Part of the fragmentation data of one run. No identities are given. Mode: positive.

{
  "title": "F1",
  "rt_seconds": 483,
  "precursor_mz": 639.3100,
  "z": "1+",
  "x": [393.0861,394.0895,395.0915,526.1839,527.1867,582.2459,583.2493,639.3121],
  "RelativeIntensity": [50,91,95,155,316,229,1000,122]
}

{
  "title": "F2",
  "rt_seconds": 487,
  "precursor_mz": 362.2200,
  "x": [99.1257,101.0845,111.0920,113.0291,115.0690,123.1052,157.1645,215.1241,230.2510,232.2312,260.2203,264.3098,299.2475,302.2553,327.3084,343.2932,344.3208,345.1922],
  "RelativeIntensity": [190,94,109,153,42,69,164,44,50,45,47,45,51,61,60,74,352,1000]
}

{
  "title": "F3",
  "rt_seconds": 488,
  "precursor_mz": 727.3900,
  "x": [369.1831,613.2690,669.3314,670.3364,727.3849],
  "RelativeIntensity": [88,315,1000,114,428]
}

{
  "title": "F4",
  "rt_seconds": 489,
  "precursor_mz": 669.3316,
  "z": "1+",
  "x": [181.0264,245.0943,283.1100,313.1205,369.1831,370.1866,501.1447,557.2078,558.2103,613.2702,614.2739,669.3325],
  "RelativeIntensity": [182,77,119,300,1000,106,40,517,79,898,166,418]
}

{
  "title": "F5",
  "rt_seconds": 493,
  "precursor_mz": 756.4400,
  "x": [133.0861,184.0741,369.1825,557.2036,613.2689,614.2775,669.3317,670.3386,756.4351],
  "RelativeIntensity": [81,59,128,59,450,44,1000,99,150]
}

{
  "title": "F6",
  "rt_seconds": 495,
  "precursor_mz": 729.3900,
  "x": [669.4286,670.3760,671.3965],
  "RelativeIntensity": [98,685,1000]
}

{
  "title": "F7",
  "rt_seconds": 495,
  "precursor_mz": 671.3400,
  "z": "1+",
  "x": [181.0261,182.0294,245.0935,283.1094,284.1130,313.1200,314.1237,315.1261,369.1827,370.1861,371.1885,557.2074,558.2097,559.2121,613.2680,614.2723,615.2759,671.3361],
  "RelativeIntensity": [319,66,90,120,98,287,267,86,676,1000,353,135,582,375,104,847,712,320]
}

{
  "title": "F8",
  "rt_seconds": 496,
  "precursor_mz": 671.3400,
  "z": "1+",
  "x": [369.2263,370.2095,558.2300,613.4462,614.3704,615.2422],
  "RelativeIntensity": [43,54,72,135,1000,508]
}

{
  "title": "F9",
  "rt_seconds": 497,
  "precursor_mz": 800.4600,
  "x": [325.2411,339.1953,483.2916,532.4080,582.3902,669.5082,670.4598,702.4633,711.5154,739.5469,740.5190,741.4914,742.4785,756.4822,765.5428,781.5820,782.5923,783.5159],
  "RelativeIntensity": [201,230,278,209,230,478,425,229,351,357,211,490,227,463,605,552,1000,487]
}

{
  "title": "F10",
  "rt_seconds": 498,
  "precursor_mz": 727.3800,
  "x": [369.1815,613.2690,669.3316,727.3843],
  "RelativeIntensity": [83,343,1000,352]
}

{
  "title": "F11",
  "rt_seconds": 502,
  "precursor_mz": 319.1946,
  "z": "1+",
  "x": [97.0556,99.1385,151.0571,157.0222,158.0271,169.1839,189.1636,207.2395,257.3114,259.2540,261.2383,273.1345,275.2809,277.1535,283.2909,287.3113,301.1867,302.2251],
  "RelativeIntensity": [82,85,437,156,109,81,75,107,77,128,97,165,93,113,171,91,1000,601]
}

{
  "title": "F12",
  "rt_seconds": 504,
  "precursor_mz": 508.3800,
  "x": [104.0755,123.0895,184.0464,377.2424,431.3331,448.3745,449.3240,450.2593,471.5241,472.3977,473.3519,489.3640,490.3433,491.2942,508.3806],
  "RelativeIntensity": [1000,49,178,42,107,100,192,57,46,57,68,315,564,122,92]
}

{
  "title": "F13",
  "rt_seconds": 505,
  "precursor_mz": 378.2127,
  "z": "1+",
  "x": [99.1189,111.1370,113.1261,115.0591,123.1598,157.1206,171.0630,195.1013,248.1561,318.1013,319.2420,320.3239,343.2945,359.3036,360.2803,361.2383],
  "RelativeIntensity": [140,62,47,83,82,108,43,84,67,76,1000,47,57,66,159,251]
}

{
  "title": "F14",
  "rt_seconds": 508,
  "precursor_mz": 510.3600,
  "x": [105.1063,184.0653,198.0703,450.3701,491.4337,492.4377,493.4166],
  "RelativeIntensity": [77,324,709,42,79,1000,254]
}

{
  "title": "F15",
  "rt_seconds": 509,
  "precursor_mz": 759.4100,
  "x": [241.0623,245.0938,371.1977,401.2086,402.2122,701.3577,702.3611],
  "RelativeIntensity": [63,108,58,1000,113,376,89]
}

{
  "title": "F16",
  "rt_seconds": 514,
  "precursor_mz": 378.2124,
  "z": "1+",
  "x": [97.0626,99.0892,109.1221,111.1303,113.0616,115.1396,123.1386,141.0743,157.0513,195.1595,248.1357,315.3570,318.3317,319.2923,343.1622,359.4056,360.2885,361.1894],
  "RelativeIntensity": [307,545,138,269,309,316,283,181,256,231,262,123,317,353,260,269,1000,782]
}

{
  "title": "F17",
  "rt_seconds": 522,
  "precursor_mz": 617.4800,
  "x": [337.2124,338.3206,339.2358,598.5087,599.5007,600.4774],
  "RelativeIntensity": [1000,45,538,44,274,82]
}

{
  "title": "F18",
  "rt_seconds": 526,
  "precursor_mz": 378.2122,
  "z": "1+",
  "x": [97.0940,99.0627,111.1073,113.0809,137.0916,139.1226,141.1738,142.1171,157.1399,248.2033,289.3103,318.2880,327.2932,342.2003,343.1930,359.3500,360.3002,361.2700],
  "RelativeIntensity": [497,866,289,369,138,119,163,126,490,365,125,372,114,157,408,236,1000,699]
}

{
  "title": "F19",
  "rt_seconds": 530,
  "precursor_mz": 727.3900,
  "x": [309.3265,383.1974,425.2641,439.2531,483.2356,497.4045,539.4053,583.2485,595.4274,597.3782,639.4175,653.4030,667.3874,668.5643,669.4978,708.4849,709.5223,710.5761],
  "RelativeIntensity": [325,243,259,255,357,244,366,265,251,732,413,249,535,308,917,267,1000,399]
}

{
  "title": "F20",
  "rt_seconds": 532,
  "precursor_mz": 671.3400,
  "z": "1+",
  "x": [181.0261,182.0296,245.0940,283.1100,284.1131,313.1201,314.1237,315.1254,363.1738,369.1828,370.1862,371.1887,557.2073,558.2100,559.2123,613.2675,614.2724,615.2759],
  "RelativeIntensity": [274,60,93,105,99,273,253,81,45,698,973,365,135,551,384,108,1000,870]
}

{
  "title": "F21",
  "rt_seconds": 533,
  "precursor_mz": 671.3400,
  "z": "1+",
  "x": [369.2265,370.2317,558.2892,575.4391,593.4114,613.4470,614.3729,615.2894,639.3881,653.4560],
  "RelativeIntensity": [42,53,68,66,126,135,1000,460,63,48]
}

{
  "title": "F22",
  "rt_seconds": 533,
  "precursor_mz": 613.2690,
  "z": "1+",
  "x": [181.0262,189.0312,227.0470,245.0938,283.1095,313.1199,369.1826,501.1438,557.2067,613.2686],
  "RelativeIntensity": [78,48,56,86,131,1000,287,87,829,367]
}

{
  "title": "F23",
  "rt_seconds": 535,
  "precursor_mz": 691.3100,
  "x": [184.0281,185.1250,411.3195,461.2887,533.2301,561.2777,603.3634,617.4195,631.4836,633.4019,635.2463,645.4529,655.4008,659.5595,661.3026,672.6245,673.4549,674.4139],
  "RelativeIntensity": [1000,46,51,62,45,140,56,52,155,70,78,47,49,51,41,82,250,106]
}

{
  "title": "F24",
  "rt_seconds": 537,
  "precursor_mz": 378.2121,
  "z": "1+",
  "x": [97.0341,99.1247,101.1209,113.0441,115.0496,123.0336,125.0611,141.1360,157.0999,159.0455,195.0726,248.1825,318.0931,320.1170,343.2763,359.3513,360.2401,361.1466],
  "RelativeIntensity": [328,587,213,302,378,278,115,206,512,103,247,340,315,124,311,313,945,1000]
}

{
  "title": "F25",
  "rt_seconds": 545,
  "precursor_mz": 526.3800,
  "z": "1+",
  "x": [104.1068,105.1101,184.0734,185.0769,186.0777,507.3634,508.3669,526.3770],
  "RelativeIntensity": [377,125,1000,336,192,54,93,203]
}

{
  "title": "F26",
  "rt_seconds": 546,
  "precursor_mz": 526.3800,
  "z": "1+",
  "x": [184.0722,185.0634,507.3959,508.3408],
  "RelativeIntensity": [242,70,1000,263]
}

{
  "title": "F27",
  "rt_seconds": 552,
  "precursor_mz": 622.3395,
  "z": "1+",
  "x": [459.3017,481.4668,503.2789,506.3083,561.6625,562.3582,563.3564,603.4390,604.4791,605.3958],
  "RelativeIntensity": [47,41,113,144,44,1000,165,41,181,72]
}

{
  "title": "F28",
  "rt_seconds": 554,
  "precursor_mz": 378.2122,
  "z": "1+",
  "x": [97.1204,99.1203,101.1212,113.1055,115.1261,123.0369,139.0674,141.0717,151.1789,155.0635,157.0901,195.0631,248.1496,318.1985,343.2128,359.2950,360.2573,361.2165],
  "RelativeIntensity": [322,461,128,329,325,216,146,214,135,167,417,149,249,273,294,278,671,1000]
}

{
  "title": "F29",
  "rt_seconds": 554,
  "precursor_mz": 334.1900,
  "x": [97.1086,99.1022,101.0560,111.1442,113.0241,115.0933,141.1647,149.0733,157.0884,167.0566,169.1556,171.1054,215.1891,257.2205,274.0247,299.2005,316.1594,317.2470],
  "RelativeIntensity": [245,237,313,146,135,151,123,217,189,151,168,254,231,108,117,103,302,1000]
}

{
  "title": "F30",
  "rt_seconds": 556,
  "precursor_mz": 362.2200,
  "x": [97.1331,99.1357,101.0080,113.0721,115.1005,123.0436,132.1573,133.1310,141.1425,157.0366,215.0468,260.2609,285.2079,302.2234,327.2243,343.3523,344.3177,345.1735],
  "RelativeIntensity": [145,181,106,102,76,90,73,61,54,92,57,54,55,96,141,94,337,1000]
}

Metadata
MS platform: LTQ Velos ETD
Sample: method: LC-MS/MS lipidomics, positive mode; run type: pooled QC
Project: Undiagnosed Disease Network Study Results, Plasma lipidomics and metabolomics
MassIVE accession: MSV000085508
